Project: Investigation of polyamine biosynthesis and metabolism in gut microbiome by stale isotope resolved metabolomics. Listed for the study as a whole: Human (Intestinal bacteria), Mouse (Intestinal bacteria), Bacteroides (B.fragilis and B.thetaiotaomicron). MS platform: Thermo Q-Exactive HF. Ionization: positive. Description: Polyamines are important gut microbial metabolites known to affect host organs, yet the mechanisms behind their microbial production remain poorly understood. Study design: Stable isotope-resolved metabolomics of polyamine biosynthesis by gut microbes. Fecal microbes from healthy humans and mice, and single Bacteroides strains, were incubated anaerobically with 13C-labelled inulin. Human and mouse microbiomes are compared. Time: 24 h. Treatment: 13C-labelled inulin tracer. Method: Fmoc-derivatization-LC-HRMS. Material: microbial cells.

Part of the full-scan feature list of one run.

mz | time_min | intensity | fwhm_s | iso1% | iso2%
129.1274 | 1.54 | 8.6e5 | 5 | - | -
130.9663 | 1.54 | 7.2e5 | 13 | - | -
221.1694 | 1.54 | 5.8e5 | 5 | 30 | -
199.9865 | 1.54 | 1.8e6 | 6 | 14 | 16
139.1115 | 1.54 | 1.5e6 | 3 | - | -
158.9611 | 1.54 | 1.1e6 | 153 | - | -
79.0548 | 1.55 | 1.8e6 | 4 | - | -
87.0809 | 1.55 | 8.9e5 | 4 | - | -
151.9832 | 1.55 | 1.3e6 | 6 | - | -
128.1433 | 1.55 | 5.6e5 | 6 | - | -
128.9507 | 1.57 | 1.3e6 | 19 | - | -
258.1695 | 1.57 | 6.3e5 | 6 | - | -
97.1015 | 1.58 | 6.7e5 | 19 | - | -
130.0079 | 1.59 | 9.2e5 | 22 | - | -
143.0394 | 1.59 | 5.8e5 | 106 | - | -
127.1118 | 1.60 | 7.5e5 | 4 | - | -
128.9508 | 1.61 | 1.2e6 | 4 | - | -
79.0548 | 1.61 | 2.1e6 | 3 | - | -
129.1274 | 1.62 | 8.3e5 | 3 | - | -
139.1116 | 1.62 | 1.6e6 | 7 | - | -
149.0447 | 1.62 | 6.5e5 | 4 | - | -
130.1226 | 1.62 | 6.2e5 | 3 | - | -
91.0394 | 1.63 | 1.8e6 | 4 | - | -
87.0809 | 1.63 | 8.2e5 | 5 | - | -
163.0711 | 1.63 | 6.1e5 | 7 | - | -
285.0689 | 1.63 | 8.5e5 | 6 | 13 | -
129.1274 | 1.65 | 8.3e5 | 3 | - | -
79.0548 | 1.65 | 2.0e6 | 7 | - | -
127.1117 | 1.65 | 8.0e5 | 3 | - | -
241.0790 | 1.65 | 7.6e5 | 6 | 9 | -
219.0972 | 1.66 | 3.0e6 | 6 | 9 | -
121.1012 | 1.66 | 9.5e5 | 3 | - | -
135.1167 | 1.66 | 1.4e6 | 15 | - | -
137.1323 | 1.67 | 1.0e6 | 73 | - | -
101.0964 | 1.67 | 1.6e6 | 4 | - | -
130.1226 | 1.67 | 5.9e5 | 4 | - | -
120.0236 | 1.68 | 9.3e5 | 7 | - | -
91.0394 | 1.69 | 1.9e6 | 4 | - | -
128.9508 | 1.69 | 1.2e6 | 2 | - | -
130.0079 | 1.69 | 9.5e5 | 3 | - | -
121.1012 | 1.69 | 8.6e5 | 2 | - | -
109.1013 | 1.70 | 5.1e5 | 1 | - | -
120.0236 | 1.70 | 9.2e5 | 2 | - | -
149.9773 | 1.71 | 6.9e5 | 30 | - | -
149.0447 | 1.71 | 6.5e5 | 9 | - | -
171.0948 | 1.71 | 5.8e5 | 7 | 13 | -
231.1699 | 1.75 | 3.1e6 | 7 | - | -
87.0809 | 1.75 | 8.3e5 | 8 | - | -
88.0761 | 1.75 | 5.1e5 | 4 | - | -
201.1231 | 1.76 | 1.9e6 | 7 | 11 | -
101.0964 | 1.76 | 1.6e6 | 7 | - | -
109.1013 | 1.76 | 5.6e5 | 4 | - | -
130.1226 | 1.77 | 6.3e5 | 3 | - | -
250.1157 | 1.77 | 6.1e5 | 10 | - | -
116.0343 | 1.77 | 5.5e5 | 7 | - | -
230.1576 | 1.78 | 6.6e5 | 9 | - | -
139.1116 | 1.78 | 1.5e6 | 3 | - | -
91.0394 | 1.79 | 1.9e6 | 5 | - | -
229.1180 | 1.79 | 6.2e5 | 7 | 12 | -
211.1074 | 1.80 | 1.8e6 | 10 | - | -
120.0237 | 1.81 | 1.0e6 | 6 | - | -
195.1126 | 1.81 | 1.1e6 | 6 | 11 | -
130.1226 | 1.81 | 6.0e5 | 4 | - | -
127.1118 | 1.82 | 7.6e5 | 16 | - | -
228.1339 | 1.82 | 1.9e6 | 10 | - | -
149.9773 | 1.83 | 6.2e5 | 5 | 7 | -
79.0548 | 1.84 | 2.0e6 | 7 | - | -
139.1115 | 1.85 | 1.5e6 | 4 | - | -
87.0809 | 1.85 | 8.5e5 | 6 | - | -
91.0394 | 1.85 | 1.9e6 | 3 | - | -
121.1012 | 1.85 | 9.5e5 | 8 | - | -
101.0964 | 1.86 | 1.6e6 | 7 | - | -
239.1484 | 1.86 | 1.0e6 | 7 | 14 | -
120.0236 | 1.86 | 9.8e5 | 2 | - | -
130.9663 | 1.86 | 6.7e5 | 25 | - | -
136.0214 | 1.89 | 2.0e6 | 39 | - | -
120.0236 | 1.89 | 8.8e5 | 4 | - | -
130.1226 | 1.89 | 6.4e5 | 3 | - | -
91.0394 | 1.90 | 1.8e6 | 2 | - | -
215.1387 | 1.90 | 1.1e6 | 7 | - | -
130.0079 | 1.90 | 9.8e5 | 11 | - | -
149.9773 | 1.90 | 6.8e5 | 11 | - | -
109.1013 | 1.90 | 5.6e5 | 10 | - | -
88.0761 | 1.90 | 5.0e5 | 69 | - | -
139.1115 | 1.91 | 1.5e6 | 2 | - | -
128.9508 | 1.91 | 1.3e6 | 63 | - | -
129.1274 | 1.91 | 9.4e5 | 21 | - | -
299.0784 | 1.91 | 6.5e5 | 281 | - | -
97.1015 | 1.92 | 6.6e5 | 12 | - | -
171.1125 | 1.93 | 8.2e5 | 7 | 9 | -
116.0527 | 1.94 | 1.8e6 | 14 | - | -
142.0861 | 1.94 | 5.1e5 | 7 | 10 | -
79.0548 | 1.95 | 1.9e6 | 2 | - | -
91.0394 | 1.95 | 1.8e6 | 2 | - | -
111.1170 | 1.95 | 6.3e5 | 346 | - | -
149.0447 | 1.97 | 6.2e5 | 12 | - | -
87.0445 | 1.97 | 6.4e5 | 2 | - | -
227.1749 | 1.97 | 6.3e5 | 7 | 12 | -
123.0441 | 1.97 | 5.0e5 | 63 | 13 | -
91.0394 | 1.98 | 1.9e6 | 5 | - | -
87.0809 | 1.98 | 8.3e5 | 3 | - | -
127.1117 | 1.98 | 7.4e5 | 4 | - | -
118.0863 | 1.98 | 5.7e5 | 14 | - | -
87.0445 | 1.99 | 7.3e5 | 6 | - | -
102.0916 | 1.99 | 7.3e5 | 26 | - | -
130.1226 | 2.01 | 6.3e5 | 9 | - | -
102.1280 | 2.02 | 1.2e6 | 12 | - | -
79.0548 | 2.02 | 1.9e6 | 3 | - | -
149.0447 | 2.02 | 6.2e5 | 2 | - | -
121.1012 | 2.03 | 9.1e5 | 7 | - | -
87.0809 | 2.03 | 7.8e5 | 5 | 10 | -
115.0391 | 2.04 | 2.4e6 | 7 | - | -
120.0236 | 2.05 | 8.8e5 | 2 | - | -
102.0916 | 2.06 | 6.7e5 | 4 | - | -
79.0548 | 2.06 | 2.0e6 | 2 | - | -
205.0968 | 2.06 | 1.7e6 | 7 | 13 | -
97.1015 | 2.06 | 6.3e5 | 2 | - | -
149.0447 | 2.06 | 5.9e5 | 4 | - | -
120.0236 | 2.07 | 8.8e5 | 1 | - | -
149.9773 | 2.07 | 6.5e5 | 6 | - | -
127.1117 | 2.07 | 7.3e5 | 8 | - | -
129.1274 | 2.09 | 8.6e5 | 3 | - | -
143.1429 | 2.09 | 8.8e5 | 80 | - | -
101.0964 | 2.10 | 1.6e6 | 11 | - | -
120.0236 | 2.10 | 8.1e5 | 2 | - | -
87.0445 | 2.10 | 7.2e5 | 14 | - | -
130.1226 | 2.10 | 5.4e5 | 3 | - | -
91.0394 | 2.11 | 1.8e6 | 4 | - | -
79.0548 | 2.11 | 2.0e6 | 2 | - | -
135.1166 | 2.11 | 1.5e6 | 63 | - | -
85.0653 | 2.11 | 1.0e6 | 77 | - | -
95.0859 | 2.12 | 6.5e5 | 49 | - | -
149.0447 | 2.13 | 6.1e5 | 3 | - | -
231.1698 | 2.13 | 1.9e6 | 7 | - | -
130.1226 | 2.13 | 5.6e5 | 3 | - | -
81.0704 | 2.14 | 2.4e6 | 46 | - | -
139.1115 | 2.14 | 1.5e6 | 2 | - | -
121.1012 | 2.14 | 1.1e6 | 5 | - | -
130.0079 | 2.14 | 9.5e5 | 24 | - | -
129.1274 | 2.14 | 8.6e5 | 2 | - | -
97.1015 | 2.14 | 7.4e5 | 6 | - | -
91.0394 | 2.15 | 1.9e6 | 3 | - | -
149.9773 | 2.16 | 6.7e5 | 3 | - | -
130.9663 | 2.16 | 5.7e5 | 3 | - | -
120.0236 | 2.17 | 1.0e6 | 4 | - | -
229.1179 | 2.17 | 3.1e6 | 7 | 10 | -
87.0809 | 2.17 | 8.7e5 | 6 | - | -
102.0916 | 2.18 | 6.9e5 | 5 | - | -
149.0447 | 2.18 | 6.5e5 | 2 | - | -
79.0548 | 2.18 | 2.0e6 | 4 | - | -
91.0394 | 2.18 | 2.0e6 | 2 | - | -
101.0964 | 2.18 | 1.7e6 | 9 | - | -
106.9922 | 2.18 | 6.1e5 | 42 | - | -
109.1013 | 2.18 | 5.6e5 | 16 | - | -
87.0809 | 2.19 | 8.5e5 | 4 | - | -
127.1117 | 2.20 | 7.5e5 | 7 | - | -
130.1226 | 2.20 | 5.6e5 | 3 | - | -
129.1274 | 2.21 | 8.5e5 | 4 | - | -
149.0447 | 2.21 | 5.8e5 | 2 | - | -
120.0236 | 2.21 | 9.1e5 | 4 | - | -
143.1065 | 2.22 | 8.0e5 | 10 | - | -
97.1015 | 2.22 | 6.0e5 | 3 | - | -
79.0548 | 2.23 | 1.9e6 | 3 | - | -
139.1115 | 2.23 | 1.5e6 | 4 | - | -
171.1126 | 2.23 | 6.5e5 | 7 | - | -
91.0394 | 2.24 | 1.9e6 | 3 | - | -
129.1274 | 2.24 | 8.7e5 | 2 | - | -
228.1339 | 2.25 | 9.8e5 | 7 | 12 | -
211.1073 | 2.25 | 7.1e5 | 8 | - | -
106.9921 | 2.26 | 5.6e5 | 3 | - | -
120.0236 | 2.27 | 9.1e5 | 2 | - | -
116.0343 | 2.27 | 7.0e5 | 27 | - | -
118.0863 | 2.27 | 5.2e5 | 10 | - | -
295.1647 | 2.28 | 1.2e6 | 7 | 18 | -
130.1226 | 2.28 | 5.7e5 | 5 | - | -
79.0548 | 2.30 | 2.0e6 | 6 | - | -
91.0394 | 2.30 | 1.9e6 | 7 | - | -
121.1012 | 2.30 | 9.6e5 | 5 | - | -
97.1015 | 2.30 | 7.0e5 | 7 | - | -
139.1115 | 2.31 | 1.5e6 | 4 | - | -
120.0236 | 2.31 | 9.3e5 | 2 | - | -
130.9662 | 2.31 | 6.5e5 | 10 | - | -
120.0236 | 2.34 | 8.4e5 | 2 | - | -
242.1494 | 2.35 | 2.1e6 | 8 | 13 | -
225.1229 | 2.35 | 1.5e6 | 8 | 12 | -
102.1280 | 2.35 | 1.3e6 | 46 | - | -
130.1226 | 2.35 | 5.4e5 | 4 | - | -
127.1117 | 2.35 | 7.1e5 | 4 | - | -
97.1015 | 2.37 | 6.9e5 | 5 | - | -
79.0548 | 2.38 | 2.0e6 | 9 | - | -
201.1230 | 2.38 | 1.4e6 | 8 | 10 | -
129.1274 | 2.38 | 8.4e5 | 8 | 11 | -
95.0859 | 2.38 | 6.1e5 | 5 | - | -
149.9773 | 2.38 | 6.3e5 | 11 | - | -
139.1115 | 2.39 | 1.4e6 | 6 | - | -
149.0447 | 2.39 | 6.4e5 | 10 | - | -
87.0809 | 2.39 | 8.4e5 | 10 | - | -
87.0445 | 2.39 | 6.5e5 | 5 | - | -
130.1226 | 2.39 | 5.3e5 | 4 | - | -
121.1012 | 2.40 | 9.0e5 | 4 | - | -
91.0394 | 2.42 | 1.9e6 | 7 | - | -
259.1073 | 2.42 | 8.7e5 | 8 | 15 | -
276.1338 | 2.43 | 1.8e6 | 8 | 17 | -
120.0236 | 2.43 | 9.8e5 | 3 | - | -
102.0916 | 2.43 | 8.1e5 | 8 | 7 | -
115.0390 | 2.43 | 7.5e5 | 2 | - | -
149.0447 | 2.44 | 6.0e5 | 5 | - | -
139.1115 | 2.46 | 1.4e6 | 4 | - | -
102.0916 | 2.46 | 7.9e5 | 4 | - | -
87.0445 | 2.46 | 6.3e5 | 3 | - | -
87.0809 | 2.47 | 7.6e5 | 2 | - | -
87.0809 | 2.49 | 8.4e5 | 4 | - | -
149.0447 | 2.49 | 5.7e5 | 2 | - | -
225.0600 | 2.50 | 7.3e5 | 278 | - | -
79.0548 | 2.50 | 2.1e6 | 1 | - | -
139.1115 | 2.51 | 1.4e6 | 3 | - | -
296.1310 | 2.51 | 1.1e6 | 8 | - | -
293.1902 | 2.51 | 5.3e5 | 8 | 38 | -
283.1048 | 2.51 | 6.5e5 | 8 | - | -
121.1012 | 2.52 | 9.6e5 | 9 | - | -
149.0447 | 2.52 | 5.3e5 | 2 | - | -
159.0650 | 2.53 | 1.1e6 | 136 | - | -
87.0445 | 2.53 | 8.4e5 | 5 | 7 | -
120.0236 | 2.53 | 9.2e5 | 7 | - | -
263.1423 | 2.53 | 8.5e5 | 7 | 12 | -
228.0473 | 2.54 | 1.3e6 | 8 | - | -
251.1233 | 2.54 | 8.5e5 | 9 | - | -
206.0657 | 2.54 | 8.3e5 | 9 | 9 | -
149.0446 | 2.55 | 6.4e5 | 2 | - | -
127.1117 | 2.55 | 6.8e5 | 2 | - | -
87.0445 | 2.56 | 8.2e5 | 3 | - | -
95.0859 | 2.56 | 6.3e5 | 9 | - | -
91.0394 | 2.57 | 1.8e6 | 5 | - | -
101.0964 | 2.57 | 1.7e6 | 19 | - | -
139.1115 | 2.57 | 1.4e6 | 4 | - | -
171.1125 | 2.58 | 1.4e6 | 8 | 10 | -
109.1013 | 2.58 | 5.8e5 | 23 | - | -
102.0916 | 2.58 | 7.3e5 | 5 | - | -
87.0809 | 2.59 | 8.4e5 | 4 | - | -
180.1016 | 2.59 | 6.3e5 | 8 | - | -
149.0447 | 2.59 | 6.2e5 | 5 | - | -
91.0394 | 2.59 | 2.0e6 | 3 | - | -
283.1746 | 2.59 | 5.2e5 | 9 | - | -
79.0548 | 2.60 | 2.0e6 | 3 | - | -
120.0236 | 2.60 | 8.6e5 | 3 | - | -
137.0595 | 2.60 | 6.3e5 | 22 | - | -
130.1225 | 2.60 | 5.2e5 | 2 | - | -
203.1387 | 2.60 | 5.2e5 | 7 | 15 | -
80.0500 | 2.61 | 1.1e6 | 10 | - | -
87.0809 | 2.61 | 8.4e5 | 2 | - | -
136.0214 | 2.62 | 1.9e6 | 19 | - | -
137.1322 | 2.63 | 9.9e5 | 4 | - | -
109.1013 | 2.63 | 5.9e5 | 2 | - | -
113.0962 | 2.63 | 5.7e5 | 55 | - | -
79.0548 | 2.64 | 2.1e6 | 3 | - | -
139.1115 | 2.64 | 1.4e6 | 3 | - | -
106.9922 | 2.64 | 6.2e5 | 92 | - | -
137.1323 | 2.65 | 9.4e5 | 3 | - | -
373.0968 | 2.65 | 6.5e5 | 332 | - | -
130.1226 | 2.65 | 5.4e5 | 4 | - | -
79.0548 | 2.66 | 2.0e6 | 2 | - | -
121.1012 | 2.66 | 9.1e5 | 3 | - | -
87.0809 | 2.66 | 8.5e5 | 4 | - | -
91.0394 | 2.67 | 2.0e6 | 7 | - | -
225.1229 | 2.67 | 5.4e5 | 8 | 14 | -
149.9773 | 2.68 | 6.9e5 | 20 | - | -
101.0964 | 2.69 | 1.8e6 | 12 | 9 | -
149.0447 | 2.69 | 6.2e5 | 4 | - | -
130.0079 | 2.69 | 9.9e5 | 19 | - | -
245.1855 | 2.70 | 1.2e6 | 8 | 15 | -
229.1179 | 2.70 | 8.3e5 | 9 | 12 | -
130.1226 | 2.70 | 5.0e5 | 4 | - | -
143.1428 | 2.70 | 9.4e5 | 34 | - | -
127.1117 | 2.70 | 7.4e5 | 9 | - | -
242.1494 | 2.70 | 6.9e5 | 8 | - | -
121.1012 | 2.71 | 9.1e5 | 2 | - | -
87.0809 | 2.72 | 8.1e5 | 2 | - | -
129.1274 | 2.74 | 9.0e5 | 22 | 12 | -
100.0841 | 2.74 | 5.6e5 | 60 | 4 | -
371.1005 | 2.74 | 3.1e6 | 406 | 28 | -
127.1118 | 2.74 | 7.5e5 | 12 | - | -
137.0595 | 2.74 | 6.3e5 | 8 | - | -
79.0548 | 2.75 | 2.0e6 | 2 | - | -
108.0527 | 2.75 | 1.1e6 | 193 | - | -
83.0860 | 2.75 | 8.2e5 | 54 | - | -
97.1015 | 2.75 | 6.9e5 | 22 | - | -
271.2627 | 2.75 | 6.9e5 | 407 | - | -
91.0394 | 2.76 | 1.9e6 | 3 | - | -
130.9663 | 2.76 | 5.4e5 | 3 | - | -
120.0237 | 2.77 | 9.7e5 | 5 | - | -
130.0079 | 2.77 | 9.5e5 | 3 | - | -
80.0500 | 2.78 | 1.1e6 | 12 | - | -
130.1542 | 2.78 | 5.2e5 | 16 | - | -
79.0548 | 2.79 | 2.0e6 | 2 | - | -
87.0809 | 2.79 | 8.4e5 | 1 | - | -
149.0447 | 2.79 | 6.8e5 | 4 | - | -
91.0394 | 2.79 | 1.9e6 | 2 | - | -
128.9508 | 2.79 | 9.9e5 | 3 | - | -
129.1274 | 2.79 | 8.2e5 | 3 | - | -
135.1167 | 2.81 | 1.4e6 | 7 | - | -
139.1116 | 2.81 | 1.5e6 | 6 | - | -
149.0447 | 2.81 | 6.4e5 | 1 | - | -
87.0809 | 2.82 | 8.5e5 | 3 | - | -
79.0548 | 2.82 | 2.0e6 | 4 | - | -
91.0394 | 2.83 | 1.9e6 | 2 | - | -
121.1012 | 2.83 | 9.3e5 | 6 | - | -
130.0079 | 2.85 | 8.4e5 | 3 | - | -
149.0447 | 2.85 | 5.7e5 | 2 | - | -
128.9508 | 2.85 | 1.0e6 | 20 | - | -
87.0809 | 2.86 | 8.7e5 | 2 | - | -
81.0704 | 2.86 | 2.5e6 | 27 | - | -
91.0394 | 2.87 | 2.0e6 | 3 | - | -
79.0548 | 2.87 | 2.0e6 | 4 | - | -
149.0447 | 2.87 | 6.3e5 | 4 | - | -
129.1274 | 2.88 | 8.8e5 | 4 | - | -
130.0079 | 2.88 | 8.7e5 | 3 | - | -
118.0863 | 2.88 | 5.5e5 | 52 | - | -
95.0859 | 2.89 | 6.5e5 | 18 | - | -
295.1648 | 2.89 | 5.1e5 | 7 | - | -
139.1115 | 2.90 | 1.5e6 | 3 | - | -
120.0236 | 2.90 | 1.1e6 | 10 | - | -
130.1226 | 2.90 | 5.3e5 | 8 | - | -
329.1489 | 2.90 | 8.3e5 | 7 | - | -
288.1913 | 2.90 | 7.1e5 | 7 | - | -
135.1167 | 2.91 | 1.2e6 | 1 | - | -
121.1012 | 2.91 | 9.2e5 | 4 | - | -
95.0859 | 2.91 | 6.3e5 | 2 | - | -
136.0214 | 2.92 | 1.8e6 | 11 | - | -
87.0809 | 2.92 | 8.6e5 | 17 | - | -
130.1226 | 2.92 | 5.2e5 | 4 | 11 | -
101.0964 | 2.93 | 1.7e6 | 8 | - | -
149.9773 | 2.93 | 6.6e5 | 16 | - | -
139.1116 | 2.94 | 1.5e6 | 6 | - | -
130.0079 | 2.94 | 8.8e5 | 3 | - | -
102.1280 | 2.95 | 1.2e6 | 9 | - | -
130.9662 | 2.95 | 6.0e5 | 25 | - | -
149.0447 | 2.95 | 5.8e5 | 2 | - | -
328.2225 | 2.95 | 5.3e5 | 36 | - | -
135.1167 | 2.96 | 1.4e6 | 3 | - | -
91.0394 | 2.97 | 1.9e6 | 6 | - | -
218.1020 | 2.97 | 1.1e6 | 8 | - | -
115.1118 | 2.98 | 1.2e6 | 55 | - | -
129.1274 | 2.98 | 9.8e5 | 10 | - | -
95.0859 | 2.98 | 6.2e5 | 5 | - | -
109.1014 | 2.98 | 5.9e5 | 25 | - | -
79.0548 | 2.99 | 2.1e6 | 4 | - | -
102.0916 | 2.99 | 1.2e6 | 17 | - | -
101.0964 | 3.01 | 1.8e6 | 7 | - | -
120.0236 | 3.01 | 7.8e5 | 3 | - | -
127.1118 | 3.01 | 7.4e5 | 8 | - | -
88.0397 | 3.01 | 2.1e6 | 5 | - | -
184.0578 | 3.01 | 1.7e6 | 8 | 7 | -
455.2129 | 3.01 | 6.1e5 | 7 | - | -
135.1167 | 3.02 | 1.4e6 | 3 | - | -
139.1115 | 3.02 | 1.4e6 | 2 | - | -
301.0578 | 3.02 | 6.5e5 | 346 | 19 | -
97.0651 | 3.02 | 5.2e5 | 59 | - | -
91.0394 | 3.03 | 1.9e6 | 2 | - | -
136.0214 | 3.03 | 1.8e6 | 8 | - | -
143.1429 | 3.03 | 9.3e5 | 43 | - | -
137.1323 | 3.03 | 1.0e6 | 26 | - | -
322.1603 | 3.04 | 1.1e6 | 7 | 14 | -
277.1026 | 3.04 | 9.4e5 | 7 | 12 | -
79.0548 | 3.05 | 2.2e6 | 2 | - | -
116.0527 | 3.05 | 1.9e6 | 28 | - | -
149.0447 | 3.05 | 6.3e5 | 6 | - | -
87.0445 | 3.06 | 7.0e5 | 138 | - | -
139.1115 | 3.07 | 1.5e6 | 3 | - | -
276.1338 | 3.07 | 8.0e5 | 8 | - | -
149.0447 | 3.07 | 6.3e5 | 2 | - | -
290.1341 | 3.07 | 5.7e5 | 8 | - | -
262.1029 | 3.07 | 5.6e5 | 7 | - | -
130.1226 | 3.07 | 5.1e5 | 5 | - | -
121.1012 | 3.08 | 9.2e5 | 2 | - | -
116.0343 | 3.08 | 6.1e5 | 9 | - | -
265.1541 | 3.08 | 5.1e5 | 7 | - | -
91.0394 | 3.09 | 1.9e6 | 10 | - | -
135.1166 | 3.09 | 1.3e6 | 44 | - | -
139.1115 | 3.10 | 1.5e6 | 2 | - | -
149.0447 | 3.11 | 5.8e5 | 6 | - | -
136.0214 | 3.12 | 1.9e6 | 8 | - | -
120.0236 | 3.13 | 8.0e5 | 3 | - | -
139.1115 | 3.14 | 1.4e6 | 2 | - | -
129.1274 | 3.14 | 9.7e5 | 15 | - | -
121.1012 | 3.14 | 8.8e5 | 11 | - | -
79.0548 | 3.15 | 1.9e6 | 3 | - | -
130.0079 | 3.15 | 8.9e5 | 9 | - | -
130.1225 | 3.17 | 5.0e5 | 3 | - | -
80.0500 | 3.17 | 1.1e6 | 11 | - | -
258.9837 | 3.18 | 2.0e6 | 10 | 8 | 9
116.0527 | 3.18 | 1.7e6 | 13 | - | -
248.1124 | 3.18 | 7.1e5 | 7 | 17 | -
87.0809 | 3.18 | 8.8e5 | 5 | - | -
144.1745 | 3.18 | 6.6e5 | 7 | 10 | -
128.9508 | 3.19 | 9.0e5 | 33 | - | -
79.0548 | 3.20 | 2.0e6 | 6 | - | -
101.0964 | 3.20 | 1.6e6 | 13 | - | -
263.1385 | 3.21 | 1.6e6 | 37 | - | -
102.1280 | 3.21 | 1.1e6 | 15 | - | -
300.1983 | 3.21 | 1.1e6 | 5 | 35 | -
